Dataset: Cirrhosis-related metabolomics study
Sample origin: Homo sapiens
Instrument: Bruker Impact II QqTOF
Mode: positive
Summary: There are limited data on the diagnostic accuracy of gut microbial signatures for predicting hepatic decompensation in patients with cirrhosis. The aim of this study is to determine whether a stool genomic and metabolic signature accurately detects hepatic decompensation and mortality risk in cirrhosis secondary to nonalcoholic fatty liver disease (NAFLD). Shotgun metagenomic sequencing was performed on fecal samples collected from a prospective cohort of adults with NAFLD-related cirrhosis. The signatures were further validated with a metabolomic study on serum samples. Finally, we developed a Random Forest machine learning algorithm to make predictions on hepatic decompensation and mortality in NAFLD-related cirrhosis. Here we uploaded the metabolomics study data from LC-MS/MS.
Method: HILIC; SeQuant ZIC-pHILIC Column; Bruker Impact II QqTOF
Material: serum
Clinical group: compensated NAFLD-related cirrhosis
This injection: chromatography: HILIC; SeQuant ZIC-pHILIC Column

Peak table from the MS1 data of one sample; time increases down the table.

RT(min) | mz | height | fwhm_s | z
4.29 | 753.359 | 8.7e2 | 30 | -
4.29 | 689.819 | 8.4e2 | 35 | -
4.29 | 743.186 | 8.4e2 | 32 | -
4.29 | 711.663 | 8.2e2 | 30 | 3
4.29 | 754.723 | 8.2e2 | 27 | -
4.29 | 877.005 | 7.8e2 | 39 | -
4.29 | 208.133 | 7.0e2 | 27 | -
4.34 | 237.132 | 1.9e3 | 18 | -
4.34 | 206.139 | 1.7e3 | 26 | -
4.34 | 768.937 | 1.6e3 | 50 | -
4.34 | 800.959 | 1.6e3 | 56 | -
4.34 | 812.369 | 1.5e3 | 39 | -
4.34 | 788.759 | 1.4e3 | 62 | -
4.34 | 780.340 | 1.4e3 | 53 | -
4.34 | 792.152 | 1.4e3 | 62 | -
4.34 | 801.159 | 1.4e3 | 59 | -
4.34 | 847.589 | 1.4e3 | 62 | -
4.34 | 798.550 | 1.3e3 | 47 | -
4.34 | 801.550 | 1.3e3 | 32 | -
4.34 | 809.764 | 1.3e3 | 24 | -
4.34 | 777.736 | 1.3e3 | 39 | -
4.34 | 800.759 | 1.3e3 | 74 | -
4.34 | 836.180 | 1.2e3 | 74 | -
4.34 | 731.508 | 1.2e3 | 82 | -
4.34 | 757.329 | 1.2e3 | 91 | -
4.34 | 774.941 | 1.2e3 | 56 | -
4.34 | 809.366 | 1.1e3 | 82 | -
4.34 | 832.979 | 1.1e3 | 62 | -
4.34 | 748.723 | 1.1e3 | 33 | -
4.34 | 804.161 | 1.1e3 | 56 | -
4.34 | 763.332 | 1.1e3 | 68 | -
4.34 | 786.745 | 1.1e3 | 39 | -
4.34 | 800.360 | 1.1e3 | 33 | -
4.34 | 847.391 | 1.1e3 | 53 | -
4.34 | 772.534 | 1.1e3 | 21 | -
4.34 | 838.584 | 1.1e3 | 53 | -
4.34 | 699.490 | 1.0e3 | 65 | -
4.34 | 821.769 | 1.0e3 | 44 | -
4.34 | 702.160 | 1.0e3 | 44 | -
4.34 | 835.384 | 1.0e3 | 44 | -
